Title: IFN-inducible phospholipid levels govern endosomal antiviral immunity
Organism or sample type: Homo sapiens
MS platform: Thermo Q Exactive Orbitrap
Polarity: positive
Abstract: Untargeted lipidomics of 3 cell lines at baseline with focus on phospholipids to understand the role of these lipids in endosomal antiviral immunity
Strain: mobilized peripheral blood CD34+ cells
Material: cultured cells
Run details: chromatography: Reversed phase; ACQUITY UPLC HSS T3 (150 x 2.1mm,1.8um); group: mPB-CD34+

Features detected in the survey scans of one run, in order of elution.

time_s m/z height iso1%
703 183.1788 1.9e4 -
703 197.1937 1.4e4 -
703 313.1432 1.4e4 -
704 155.1481 6.8e4 -
704 670.6341 1.9e4 -
704 413.3621 1.1e4 -
704 188.1434 7.1e3 -
705 924.7996 4.1e4 71
705 801.6931 3.8e4 55
705 523.4717 2.9e4 42
705 976.8315 2.2e4 62
705 817.6674 2.1e4 -
705 1267.9792 2.0e4 -
705 1224.9286 1.6e4 -
705 252.2433 1.6e4 -
705 886.7856 1.4e4 90
705 918.7682 1.1e4 -
705 455.4094 1.0e4 -
705 225.2154 8.1e3 -
706 212.2009 5.3e4 -
706 141.1280 3.4e4 -
706 159.1128 3.3e4 -
706 950.8161 3.2e4 68
706 827.7087 2.8e4 -
706 425.2870 2.4e4 -
706 369.3514 2.1e4 -
706 1002.8463 1.6e4 -
706 869.6980 1.5e4 -
706 152.1071 1.4e4 -
706 271.0504 1.1e4 -
706 159.1572 8.2e3 -
706 167.0339 7.5e3 -
706 682.6702 2.5e4 -
706 853.7264 2.0e4 -
706 137.0796 1.2e4 -
708 955.8350 1.8e4 -
708 831.6820 1.3e4 -
708 953.8557 2.5e4 -
708 537.4873 2.1e4 -
708 684.6486 1.3e4 -
710 926.8164 5.4e4 59
710 127.1271 3.9e4 -
710 145.1335 2.9e4 -
710 169.1773 2.4e4 -
710 183.0782 1.8e4 -
710 186.1682 1.6e4 -
710 841.7246 1.2e4 -
710 170.1613 1.0e4 -
710 255.1952 9.8e3 -
710 250.2508 8.8e3 -
710 214.2165 7.7e3 -
710 888.8010 3.2e4 81
710 170.1480 2.2e4 -
710 978.8464 2.2e4 62
710 387.1800 2.1e4 -
711 155.1627 3.0e4 -
711 696.6855 2.6e4 -
711 1004.8616 1.2e4 -
711 133.0760 9.4e3 -
711 197.2104 9.0e3 -
712 152.1434 3.5e4 -
712 210.1965 2.5e4 -
712 140.1071 1.8e4 -
712 249.2480 1.7e4 -
712 139.1310 1.5e4 -
712 227.2005 1.1e4 -
712 164.1435 9.6e3 -
712 1276.0895 8.8e3 -
712 230.1397 7.8e3 -
713 144.1383 8.3e4 -
713 551.5027 4.0e4 34
713 829.7245 2.9e4 -
713 238.2277 2.5e4 -
713 855.7400 2.0e4 -
713 881.7559 1.7e4 -
713 943.8415 1.2e4 -
713 185.1285 9.2e3 -
713 160.1332 5.1e4 -
713 917.8270 2.4e4 -
713 845.6982 2.2e4 -
713 155.1758 1.4e4 -
713 172.1696 1.1e4 -
713 811.5582 1.0e4 -
713 257.2667 8.3e3 -
713 578.9024 7.1e3 -
713 140.1434 6.9e3 -
715 130.1228 5.2e4 -
715 928.8317 3.0e4 70
715 710.7015 2.2e4 69
715 136.0872 1.8e4 -
715 216.1788 1.8e4 -
715 256.1906 1.0e4 -
715 372.3187 1.0e4 -
715 954.8464 2.3e4 -
715 300.2895 6.8e3 -
716 864.8003 9.3e4 62
716 890.8162 5.2e4 58
716 980.8605 1.4e4 -
717 1006.8786 1.1e4 81
717 982.8648 1.0e4 -
